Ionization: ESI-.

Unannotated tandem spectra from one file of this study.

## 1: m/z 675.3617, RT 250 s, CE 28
```
136.076;0.65
137.079;0.04
188.107;0.05
261.161;1.00
262.164;0.16
305.151;0.26
337.177;0.19
```

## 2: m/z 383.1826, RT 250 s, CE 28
```
73.029;0.06
108.045;0.23
154.087;1.00
155.090;0.08
180.066;0.05
182.081;0.06
287.140;0.06
305.151;0.05
319.166;0.10
337.177;0.06
```

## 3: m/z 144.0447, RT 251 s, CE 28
```
99.081;0.03
118.040;0.01
144.045;1.00
```

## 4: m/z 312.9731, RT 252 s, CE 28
```
87.044;0.23
99.008;0.10
118.992;0.23
184.097;0.13
212.128;0.11
268.983;1.00
269.986;0.06
311.107;0.08
```

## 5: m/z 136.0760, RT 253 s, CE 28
```
93.034;0.60
121.052;0.12
123.032;0.07
136.076;1.00
```

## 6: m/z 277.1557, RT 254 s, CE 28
```
122.060;0.15
124.040;0.06
130.032;0.06
136.076;0.65
137.079;0.05
140.071;1.00
141.074;0.08
146.081;0.44
217.119;0.13
259.145;0.14
277.155;0.09
```

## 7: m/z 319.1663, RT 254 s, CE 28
```
291.171;0.19
319.166;1.00
```

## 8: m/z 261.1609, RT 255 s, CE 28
```
136.076;1.00
137.079;0.08
174.092;0.08
188.107;0.05
218.155;0.06
259.145;0.05
261.161;0.32
```

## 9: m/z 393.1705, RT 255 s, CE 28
```
87.044;0.28
113.035;0.18
130.032;0.19
146.064;0.21
146.082;0.37
210.113;0.14
217.119;0.16
259.111;0.15
277.123;1.00
347.165;0.49
```

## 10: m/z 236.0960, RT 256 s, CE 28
```
79.956;0.48
172.134;0.20
236.096;1.00
```

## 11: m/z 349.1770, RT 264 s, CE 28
```
120.081;0.24
124.076;0.08
138.091;0.03
148.076;0.12
152.071;0.05
164.071;0.06
193.074;0.05
225.064;0.03
230.155;0.09
245.166;0.06
256.134;0.10
273.161;0.52
274.164;0.09
289.156;0.03
317.150;0.26
318.153;0.05
349.177;1.00
```

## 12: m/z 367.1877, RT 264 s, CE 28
```
73.029;0.11
99.008;0.08
117.018;0.32
127.039;0.08
134.060;0.07
166.087;0.09
216.139;0.34
259.145;1.00
260.148;0.18
261.126;0.08
291.172;0.45
293.151;0.10
335.161;0.22
```

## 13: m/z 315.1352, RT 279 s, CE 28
```
122.060;0.13
271.145;1.00
272.149;0.17
315.136;0.13
```

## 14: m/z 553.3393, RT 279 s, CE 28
```
59.013;0.11
71.013;0.13
73.029;0.27
83.049;0.18
85.029;0.19
87.044;0.26
99.044;0.21
101.060;0.26
111.044;0.11
113.060;0.43
125.060;0.17
139.076;0.15
149.096;0.14
151.076;0.11
153.091;0.15
165.091;0.34
189.113;0.11
203.128;0.12
393.228;0.11
507.356;0.11
535.329;0.15
551.317;0.15
553.342;1.00
```

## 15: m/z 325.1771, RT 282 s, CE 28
```
124.076;0.05
136.076;1.00
137.079;0.08
261.161;0.08
279.171;0.32
280.174;0.05
```

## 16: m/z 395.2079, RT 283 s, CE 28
```
395.209;1.00
```

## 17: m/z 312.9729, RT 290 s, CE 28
```
118.992;0.20
268.983;1.00
```

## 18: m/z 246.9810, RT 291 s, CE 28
```
118.992;0.15
130.992;1.00
180.989;0.35
246.981;0.78
```

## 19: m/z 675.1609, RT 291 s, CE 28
```
118.992;0.07
268.983;1.00
269.987;0.04
312.973;0.59
```

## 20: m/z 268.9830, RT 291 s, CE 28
```
118.992;0.46
268.983;1.00
```

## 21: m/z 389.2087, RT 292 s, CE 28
```
57.034;0.05
124.076;0.13
227.131;0.04
243.151;0.05
255.150;0.05
270.186;0.20
271.187;0.04
296.165;0.16
313.192;1.00
314.196;0.21
389.209;0.77
```

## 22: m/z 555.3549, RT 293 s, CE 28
```
59.013;0.14
61.987;0.13
73.029;0.19
83.049;0.15
85.028;0.16
87.044;0.34
96.959;0.18
99.044;0.20
101.060;0.24
113.060;0.21
165.092;0.21
507.378;0.13
509.380;0.28
537.342;0.15
553.337;0.17
555.358;1.00
```

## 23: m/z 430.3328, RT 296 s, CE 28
```
384.329;0.06
430.333;1.00
```

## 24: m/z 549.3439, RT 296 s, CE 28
```
549.337;1.00
```

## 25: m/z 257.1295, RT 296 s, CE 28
```
138.964;0.12
146.060;0.07
166.959;0.24
182.954;0.44
187.087;0.06
210.949;1.00
211.949;0.06
214.123;0.09
228.090;0.15
228.960;0.76
229.961;0.06
242.105;0.37
257.129;0.72
```

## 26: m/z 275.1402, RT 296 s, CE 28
```
70.029;0.06
71.049;0.04
87.055;0.05
130.032;0.13
136.076;0.08
138.055;0.07
146.081;1.00
147.059;0.06
203.094;0.05
217.119;0.30
228.090;0.07
232.134;0.10
242.106;0.19
257.129;0.71
258.133;0.11
275.140;0.10
```

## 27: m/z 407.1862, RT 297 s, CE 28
```
96.959;0.14
101.060;0.12
130.032;0.11
146.081;0.39
217.119;0.15
277.123;1.00
278.125;0.12
361.180;0.20
405.266;0.21
```

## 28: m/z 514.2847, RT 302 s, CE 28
```
57.144;0.04
514.285;1.00
```

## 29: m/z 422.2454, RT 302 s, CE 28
```
378.254;0.23
422.246;1.00
```

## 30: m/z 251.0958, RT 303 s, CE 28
```
79.956;0.13
120.959;0.57
249.066;0.18
251.095;1.00
```

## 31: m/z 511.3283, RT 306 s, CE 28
```
56.918;0.21
73.029;0.22
87.044;0.20
96.008;0.51
98.024;0.68
113.060;0.21
115.087;0.47
141.066;0.22
146.060;0.39
181.086;0.20
200.071;0.28
227.119;0.91
244.146;0.20
262.156;0.35
465.325;1.00
466.328;0.22
467.340;0.85
470.241;0.28
494.241;0.28
511.330;0.83
```

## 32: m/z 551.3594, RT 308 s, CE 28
```
505.360;0.71
507.373;1.00
521.294;0.95
```

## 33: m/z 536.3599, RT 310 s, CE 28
```
83.049;0.19
87.044;0.21
101.060;0.22
113.060;0.45
149.097;0.20
165.091;0.23
490.355;1.00
491.356;0.41
519.336;0.18
```

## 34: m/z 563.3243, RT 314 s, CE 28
```
124.076;0.65
243.150;0.62
245.166;1.00
269.166;0.71
394.249;0.78
395.253;0.34
519.335;0.78
563.323;0.71
```

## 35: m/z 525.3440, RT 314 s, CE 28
```
59.013;0.17
71.013;0.18
73.029;0.22
83.049;0.39
85.028;0.21
87.044;0.77
97.065;0.22
99.044;0.22
101.060;0.39
113.060;0.18
151.112;0.18
159.102;0.20
177.091;0.14
189.113;0.27
479.345;0.85
480.346;0.24
481.308;0.19
523.370;1.00
```

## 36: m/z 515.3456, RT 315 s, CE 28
```
228.171;0.79
469.340;1.00
470.343;0.26
```

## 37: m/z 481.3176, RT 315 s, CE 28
```
115.075;0.16
417.275;0.17
479.333;0.17
481.313;1.00
```

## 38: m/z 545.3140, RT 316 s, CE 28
```
61.987;0.23
124.076;0.52
243.150;0.71
245.166;1.00
253.171;0.35
376.240;0.75
377.244;0.21
501.324;0.92
502.327;0.26
545.315;0.26
```

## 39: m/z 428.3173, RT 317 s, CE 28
```
382.311;0.09
384.327;0.11
428.317;1.00
```

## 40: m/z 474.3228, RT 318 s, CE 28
```
428.317;1.00
429.321;0.30
```

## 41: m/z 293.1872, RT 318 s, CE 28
```
142.123;0.63
150.055;0.35
167.082;0.67
293.187;1.00
```

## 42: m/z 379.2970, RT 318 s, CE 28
```
57.034;0.21
115.087;0.40
157.097;0.08
207.175;0.06
379.297;1.00
```

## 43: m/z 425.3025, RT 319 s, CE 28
```
115.087;0.23
255.186;0.19
379.297;1.00
380.308;0.18
```

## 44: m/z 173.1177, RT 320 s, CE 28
```
59.013;1.00
99.925;0.61
115.920;0.51
116.928;0.36
127.112;0.13
146.960;0.59
154.946;0.37
173.118;0.25
```

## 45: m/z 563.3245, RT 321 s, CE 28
```
61.987;0.22
136.076;0.22
245.166;0.93
269.166;0.68
394.250;1.00
395.257;0.63
439.248;0.32
```

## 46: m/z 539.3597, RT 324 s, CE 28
```
59.013;0.08
73.029;0.14
83.049;0.17
85.029;0.12
87.044;0.25
95.049;0.09
97.065;0.10
99.044;0.12
101.060;0.16
111.044;0.09
113.060;0.41
123.081;0.08
149.096;0.12
165.092;0.09
167.107;0.08
189.113;0.13
203.128;0.19
361.239;0.10
379.250;0.15
521.344;0.10
537.348;0.15
539.364;1.00
```

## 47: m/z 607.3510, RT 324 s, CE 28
```
61.987;0.21
73.029;0.22
120.081;0.16
245.166;1.00
246.168;0.16
281.167;0.14
305.187;0.73
306.191;0.11
313.192;0.35
438.276;0.25
563.361;0.92
564.363;0.35
607.349;0.20
```

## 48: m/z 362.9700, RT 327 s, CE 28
```
118.992;0.26
168.989;0.62
318.980;1.00
319.982;0.07
```

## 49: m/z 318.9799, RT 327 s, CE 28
```
118.992;0.46
168.989;0.91
318.980;1.00
```

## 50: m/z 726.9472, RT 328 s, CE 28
```
118.992;0.17
168.989;0.50
318.980;1.00
319.983;0.06
362.970;0.41
```

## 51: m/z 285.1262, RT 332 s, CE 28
```
78.958;1.00
285.126;0.27
```
